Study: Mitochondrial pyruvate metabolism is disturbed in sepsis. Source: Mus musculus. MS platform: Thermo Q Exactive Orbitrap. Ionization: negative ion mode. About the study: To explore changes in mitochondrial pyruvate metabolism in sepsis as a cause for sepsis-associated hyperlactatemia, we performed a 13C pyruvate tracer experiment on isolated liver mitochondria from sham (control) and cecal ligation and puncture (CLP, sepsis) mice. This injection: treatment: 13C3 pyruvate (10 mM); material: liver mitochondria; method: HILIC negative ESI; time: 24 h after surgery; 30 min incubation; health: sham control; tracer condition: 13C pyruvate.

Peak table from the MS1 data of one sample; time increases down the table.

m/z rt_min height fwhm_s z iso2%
105.047 9.24 2.4e6 4 - -
157.012 9.24 9.1e5 47 - -
223.019 9.25 1.9e6 50 - -
302.232 9.25 1.5e6 59 - -
139.038 9.25 6.5e5 46 - -
145.062 9.26 1.1e6 59 - -
158.046 9.26 6.7e5 47 - -
341.107 9.27 1.6e6 57 - -
155.002 9.29 1.2e7 17 1 -
117.056 9.29 5.2e6 54 - -
249.054 9.29 1.4e6 15 - -
234.134 9.29 1.3e6 58 - -
105.019 9.29 7.8e5 137 - -
100.004 9.29 6.8e5 134 - -
110.025 9.29 5.8e5 62 - -
136.991 9.29 5.0e5 35 - -
121.029 9.30 3.4e6 191 - -
94.030 9.30 2.2e6 265 - -
188.092 9.30 1.5e6 68 - -
71.014 9.30 5.3e5 300 - -
109.029 9.30 5.3e5 67 - -
185.043 9.31 3.9e6 48 - -
172.958 9.31 1.2e6 51 - -
85.029 9.31 1.2e6 272 - -
289.032 9.31 1.1e6 14 - -
240.870 9.31 8.9e5 51 - -
402.132 9.31 5.3e5 56 - -
234.871 9.31 5.2e5 52 - -
199.058 9.32 4.9e5 35 - -
143.991 9.33 1.1e6 48 - -
238.869 9.33 5.7e5 53 - -
162.020 9.34 1.0e6 126 - -
168.066 9.34 9.1e5 142 - -
235.973 9.36 1.0e7 28 - -
186.077 9.36 7.5e5 141 - -
274.128 9.36 6.4e5 53 - -
86.061 9.36 6.1e5 55 - -
300.038 9.37 6.4e5 33 - -
169.017 9.40 1.6e6 36 - -
237.870 9.44 5.6e5 49 - -
136.040 9.46 1.0e6 348 - -
222.994 9.46 6.7e5 18 - -
189.056 9.47 5.1e6 17 - -
187.049 9.47 2.9e6 18 - -
162.893 9.47 1.5e6 59 - -
160.893 9.47 1.1e6 55 - -
161.894 9.47 5.5e5 59 - -
259.021 9.48 2.9e6 26 1 -
217.051 9.48 1.0e6 17 - -
159.894 9.48 9.4e5 58 - -
233.082 9.48 8.6e5 14 - -
156.895 9.48 8.6e5 59 - -
215.044 9.48 6.4e5 16 - -
192.031 9.48 5.6e5 16 - -
235.089 9.48 5.4e5 11 - -
203.041 9.48 5.2e5 17 - -
231.075 9.48 4.5e5 14 - -
237.095 9.49 4.8e5 13 - -
223.991 9.50 4.8e5 19 - -
307.078 9.51 1.1e7 7 - -
99.009 9.51 1.8e6 6 - -
306.065 9.51 7.1e5 7 - -
130.944 9.52 8.3e6 41 - -
171.006 9.52 3.6e6 19 - -
307.074 9.53 4.9e5 3 - -
142.051 9.54 7.6e5 63 - -
99.009 9.56 1.8e6 9 - -
306.066 9.56 9.9e5 8 - -
204.903 9.56 6.8e5 57 - -
272.088 9.57 1.3e6 17 - -
328.056 9.59 1.2e7 18 1 -
410.060 9.59 5.0e5 21 - -
613.160 9.60 1.4e6 10 1 -
360.121 9.60 1.2e6 17 - -
404.052 9.60 9.9e5 16 - -
362.992 9.60 9.0e5 19 - -
307.073 9.61 8.7e5 18 - -
635.142 9.61 6.7e5 11 1 -
136.892 9.61 5.2e5 14 - -
134.895 9.62 1.6e6 17 - -
361.994 9.62 6.2e5 18 - -
338.064 9.62 6.0e5 17 - -
505.269 9.63 1.7e6 19 1 -
304.059 9.63 7.5e5 15 - -
309.074 9.63 7.3e5 17 - -
432.046 9.63 6.7e5 30 - -
330.052 9.63 5.5e5 19 - -
306.087 9.63 4.8e5 13 - -
354.059 9.64 4.6e5 22 - -
99.926 9.65 2.3e6 116 - -
306.066 9.65 8.4e5 13 - -
541.306 9.65 6.0e5 19 - -
235.108 9.66 1.1e6 16 - -
214.181 9.66 6.6e5 36 - -
213.038 9.67 8.2e5 41 - -
75.009 9.68 1.2e7 75 1 -
101.024 9.68 1.1e7 47 - -
130.944 9.68 8.5e6 3 - -
138.067 9.68 5.5e6 17 - -
98.025 9.68 6.0e5 67 - -
197.006 9.69 7.4e5 36 - -
99.045 9.69 4.6e5 133 - -
300.047 9.70 1.3e6 22 - -
244.093 9.70 5.0e5 12 - -
169.012 9.72 2.9e6 44 - -
99.009 9.72 1.7e6 2 - -
288.119 9.75 3.1e6 13 1 -
161.913 9.75 1.3e6 37 - -
88.012 9.75 9.4e5 48 - -
101.934 9.75 6.8e5 58 - -
171.986 9.75 6.2e5 39 - -
164.895 9.75 5.5e5 57 - -
128.950 9.75 4.9e5 53 - -
160.061 9.77 6.5e5 62 - -
130.944 9.78 9.3e6 13 - -
119.035 9.78 7.7e6 79 - -
122.025 9.78 6.2e6 106 - -
100.934 9.78 6.2e6 62 - -
161.045 9.78 5.4e6 232 - -
94.981 9.78 5.4e6 25 - -
131.035 9.78 4.3e6 112 - -
105.038 9.78 4.2e6 14 - -
115.040 9.78 3.9e6 134 - -
133.050 9.78 3.1e6 67 - -
145.050 9.78 2.9e6 74 - -
113.024 9.78 2.6e6 95 - -
132.923 9.78 2.4e6 55 - -
192.988 9.78 2.1e6 11 - -
99.009 9.78 2.0e6 58 - -
151.071 9.78 1.9e6 16 - -
108.996 9.78 1.3e6 16 - -
150.067 9.78 1.2e6 16 - -
131.944 9.78 1.1e6 61 - -
113.926 9.78 1.1e6 58 - -
171.030 9.78 1.1e6 62 - -
137.024 9.78 8.7e5 101 - -
130.051 9.78 7.2e5 78 - -
117.919 9.78 6.6e5 57 - -
142.048 9.78 6.5e5 10 - -
220.983 9.78 6.4e5 12 - -
147.030 9.78 6.1e5 165 - -
158.893 9.78 5.4e5 59 - -
102.028 9.78 5.2e5 59 - -
156.066 9.78 4.9e5 61 - -
78.959 9.79 8.4e6 20 - -
202.903 9.79 5.0e5 54 - -
188.962 9.79 5.0e5 10 - -
265.118 9.80 1.5e6 43 1 -
170.042 9.81 6.4e5 11 - -
103.031 9.82 2.8e6 13 - -
188.016 9.82 6.5e5 12 - -
149.064 9.83 1.5e6 15 - -
216.047 9.83 1.4e6 10 - -
147.977 9.83 7.3e5 12 - -
200.016 9.84 4.1e6 10 - -
173.052 9.84 7.0e5 9 - -
229.011 9.85 2.4e6 17 1 -
349.231 9.85 8.0e5 12 - -
254.024 9.85 7.6e5 9 - -
352.206 9.85 7.4e5 10 - -
147.057 9.86 1.5e6 16 - -
172.022 9.87 1.1e7 12 1 -
223.993 9.87 2.9e6 10 - -
377.226 9.87 5.4e5 10 - -
186.006 9.88 1.9e6 11 - -
265.980 9.88 1.6e6 12 - -
209.977 9.88 1.3e6 13 - -
205.959 9.88 4.5e5 13 - -
432.134 9.89 2.2e6 12 1 -
266.977 9.89 1.1e6 12 - -
202.011 9.91 2.9e6 12 - -
316.033 9.91 2.2e6 10 - -
187.995 9.91 1.6e6 26 - -
296.984 9.91 1.2e6 13 - -
265.138 9.91 7.9e5 14 - -
285.028 9.91 7.3e5 9 - -
365.154 9.91 6.6e5 13 - -
267.975 9.92 5.6e5 12 - -
364.241 9.94 5.8e5 15 - -
298.979 9.94 5.4e5 11 - -
380.236 9.95 6.5e6 18 1 -
297.982 9.95 9.4e5 11 - -
432.269 9.95 5.5e5 13 1 -
219.000 9.96 7.3e5 50 - -
202.023 9.97 2.2e6 13 - -
205.030 9.97 6.0e5 18 - -
108.029 9.98 1.2e7 5 - -
327.989 9.99 1.1e6 34 - -
328.987 10.01 1.1e6 31 - -
181.045 10.02 4.0e6 6 - -
119.035 10.03 5.2e6 7 - -
90.027 10.04 1.1e6 4 - -
90.041 10.04 9.2e5 6 - -
90.010 10.04 9.1e5 2 - -
181.045 10.06 5.8e6 2 - -
122.025 10.06 3.4e6 5 - -
133.050 10.06 2.5e6 4 - -
204.087 10.06 2.3e6 26 - -
115.040 10.07 2.8e6 9 - -
295.992 10.07 4.7e5 27 - -
199.055 10.14 9.0e6 8 - -
122.045 10.14 4.9e6 11 - -
89.024 10.14 3.6e6 11 - -
116.928 10.15 6.1e6 9 - -
122.025 10.15 3.5e6 3 - -
133.050 10.15 2.8e6 10 - -
213.078 10.18 5.6e5 9 - -
204.087 10.19 2.8e6 9 - -
147.030 10.19 5.1e5 7 - -
90.041 10.20 1.4e6 3 - -
398.247 10.21 8.4e5 25 - -
90.006 10.21 4.6e5 3 - -
89.996 10.22 1.3e6 8 - -
90.015 10.23 1.7e6 4 - -
179.035 10.23 4.6e5 28 - -
204.087 10.24 3.0e6 2 - -
90.010 10.24 1.5e6 3 - -
90.027 10.24 1.5e6 3 - -
122.025 10.25 3.6e6 2 - -
176.940 10.25 5.5e5 17 - -
416.258 10.25 4.5e5 16 - -
115.040 10.26 3.6e6 6 - -
231.081 10.26 2.1e6 24 - -
259.021 10.26 8.1e5 15 - -
199.055 10.27 1.2e7 11 - -
181.045 10.27 1.0e7 15 - -
116.928 10.27 9.1e6 5 - -
122.045 10.27 6.6e6 9 - -
217.065 10.27 6.4e6 18 - -
119.035 10.27 5.9e6 3 1 4
161.045 10.27 5.2e6 10 - -
145.050 10.27 3.5e6 17 - -
189.944 10.27 1.5e6 27 - -
169.062 10.27 1.1e6 122 - -
144.006 10.27 7.5e5 26 - -
252.071 10.27 6.8e5 30 - -
207.954 10.27 4.7e5 22 - -
107.026 10.28 9.3e5 23 - -
270.081 10.28 9.2e5 25 - -
239.047 10.28 6.2e5 19 - -
198.052 10.28 5.9e5 23 - -
122.025 10.30 4.1e6 11 - -
221.037 10.30 1.3e6 21 - -
89.770 10.30 5.6e5 13 - -
184.007 10.30 5.4e5 61 - -
180.041 10.30 4.7e5 22 - -
127.015 10.30 4.6e5 55 - -
161.045 10.31 4.9e6 6 - -
273.037 10.31 8.2e5 17 - -
221.970 10.31 7.9e5 22 - -
90.268 10.32 5.0e5 6 - -
116.928 10.34 5.0e6 2 - -
199.055 10.35 8.9e6 2 - -
662.101 10.37 1.2e6 12 1 -
181.045 10.38 7.7e6 5 - -
122.025 10.38 4.7e6 6 - -
133.050 10.38 4.0e6 9 - -
115.040 10.38 3.2e6 8 - -
404.103 10.38 5.5e5 57 - -
151.040 10.43 6.7e5 422 - -
133.050 10.44 2.9e6 4 - -
133.050 10.47 3.1e6 5 - -
146.966 10.47 1.7e6 22 - -
115.040 10.49 2.6e6 4 - -
340.116 10.50 6.6e5 12 - -
313.098 10.50 5.3e5 10 - -
90.022 10.52 1.6e6 3 - -
90.024 10.54 5.6e5 3 - -
137.064 10.56 8.5e5 18 - -
119.035 10.57 5.5e6 19 - -
202.023 10.57 2.5e6 38 - -
368.147 10.57 1.1e6 11 1 -
187.995 10.58 1.0e6 29 - -
296.984 10.58 6.1e5 18 - -
87.009 10.60 1.4e7 7 - -
115.921 10.60 1.3e7 10 - -
265.139 10.60 1.0e6 17 - -
265.980 10.60 7.0e5 17 - -
116.928 10.61 1.2e7 9 - -
316.033 10.61 2.0e6 12 - -
277.121 10.61 8.2e5 14 - -
229.011 10.62 2.2e6 24 - -
249.144 10.62 5.5e5 22 - -
266.978 10.62 4.7e5 17 - -
432.134 10.63 1.7e6 20 1 -
103.040 10.66 1.4e7 12 - -
89.016 10.66 9.0e6 10 - -
186.006 10.66 1.9e6 17 - -
352.206 10.66 6.5e5 21 - -
172.022 10.67 1.0e7 9 - -
285.029 10.67 7.3e5 14 - -
174.996 10.68 3.1e6 54 - -
141.017 10.69 1.4e7 2 - -
188.017 10.69 5.9e5 23 - -
349.159 10.69 5.0e5 20 - -
349.231 10.69 4.7e5 21 - -
147.030 10.70 5.4e5 16 - -
99.009 10.72 1.4e6 3 - -
170.043 10.72 5.4e5 18 - -
171.030 10.72 4.5e5 13 - -
172.022 10.73 1.0e7 2 1 -
216.047 10.73 1.5e6 20 - -
200.016 10.75 6.0e6 27 1 -
235.973 10.75 1.8e6 44 - -
236.971 10.75 1.1e6 50 - -
210.090 10.75 4.6e5 60 - -
96.970 10.76 5.2e6 82 - -
318.227 10.76 1.3e6 80 - -
234.975 10.77 2.8e6 50 - -
254.024 10.79 7.8e5 28 - -
122.025 10.80 4.8e6 201 - -
300.126 10.80 6.6e5 83 - -
161.894 10.81 4.8e5 156 - -
161.914 10.85 1.2e6 47 - -
201.025 10.85 9.7e5 59 - -
160.893 10.85 8.6e5 162 - -
208.064 10.85 8.5e5 81 - -
145.062 10.85 7.7e5 98 - -
171.030 10.85 5.2e5 86 - -
240.870 10.85 4.9e5 103 - -
164.895 10.85 4.6e5 148 - -
146.046 10.87 8.7e5 72 - -
147.030 10.87 5.1e5 7 - -
78.959 10.88 1.1e6 64 - -
156.895 10.90 6.7e5 143 - -
169.050 10.90 5.1e5 37 - -
90.017 10.93 8.7e5 10 - -
147.030 10.93 4.7e5 6 - -
149.064 10.94 1.5e6 18 - -
341.107 10.96 8.0e5 82 - -
151.071 10.97 3.1e6 20 - -
148.061 10.97 1.6e6 18 - -
171.986 10.97 9.6e5 36 - -
150.067 10.98 1.4e6 18 - -
143.991 10.98 9.6e5 50 - -
136.061 10.98 6.3e5 17 - -
185.043 10.99 1.8e6 69 - -
204.903 10.99 4.9e5 78 - -
401.129 11.00 1.6e6 85 - -
89.024 11.03 5.2e6 148 - -
141.019 11.03 4.8e5 12 - -
91.059 11.07 1.0e6 17 - -
197.006 11.10 1.3e6 38 - -
89.043 11.10 1.6e6 18 - -
136.052 11.10 1.4e6 17 - -
205.071 11.10 1.3e6 97 - -
101.024 11.12 1.4e7 31 - -
169.050 11.12 4.7e5 8 - -
647.064 11.15 5.0e5 13 - -
130.944 11.16 1.0e7 37 1 -
405.030 11.16 6.1e5 20 - -
169.012 11.17 4.0e6 55 - -
101.024 11.20 1.4e7 2 - -
212.075 11.22 6.8e6 75 - -
130.944 11.23 1.1e7 5 - -
194.095 11.23 6.1e5 67 - -
86.061 11.24 6.4e5 99 - -
147.030 11.24 5.4e5 29 - -
130.051 11.24 5.3e5 123 - -
204.087 11.26 1.3e7 12 - -
141.019 11.26 5.4e5 3 - -
245.113 11.29 2.2e6 20 - -
72.993 11.29 9.9e5 115 - -
114.934 11.30 1.3e6 140 - -
159.894 11.30 7.3e5 145 - -
162.893 11.31 1.2e6 160 - -
104.043 11.32 9.5e5 83 - -
193.082 11.32 7.3e5 110 - -
293.149 11.32 5.3e5 22 - -
302.232 11.36 1.2e6 139 - -
142.020 11.37 1.2e6 132 - -
205.091 11.38 1.3e6 33 - -
188.093 11.39 2.1e6 138 - -
204.087 11.42 1.5e7 19 - -
362.048 11.44 1.4e6 18 - -
133.051 11.45 3.0e6 111 - -
88.004 11.46 6.3e5 80 - -
155.035 11.46 5.3e5 53 - -
347.038 11.47 1.8e6 18 1 -
212.075 11.49 7.4e6 19 - -
232.978 11.49 5.7e5 80 - -
155.002 11.54 8.5e6 179 - -
127.001 11.54 1.9e6 134 - -
223.019 11.54 1.1e6 99 - -
158.046 11.54 9.8e5 141 - -
130.944 11.59 1.2e7 19 - -
234.134 11.59 1.5e6 110 - -
213.038 11.59 6.7e5 61 - -
155.035 11.59 6.0e5 3 - -
166.087 11.60 2.7e6 1141 1 -
147.030 11.60 5.2e5 14 - -
117.929 11.61 3.0e6 139 - -
203.056 11.61 2.7e6 69 1 -
142.051 11.61 1.7e6 98 - -
156.066 11.61 1.3e6 54 - -
118.927 11.61 8.2e5 139 - -
154.947 11.61 6.4e5 79 - -
156.001 11.61 4.6e5 140 - -
99.009 11.61 2.7e6 36 - -
166.062 11.61 6.6e5 14 - -
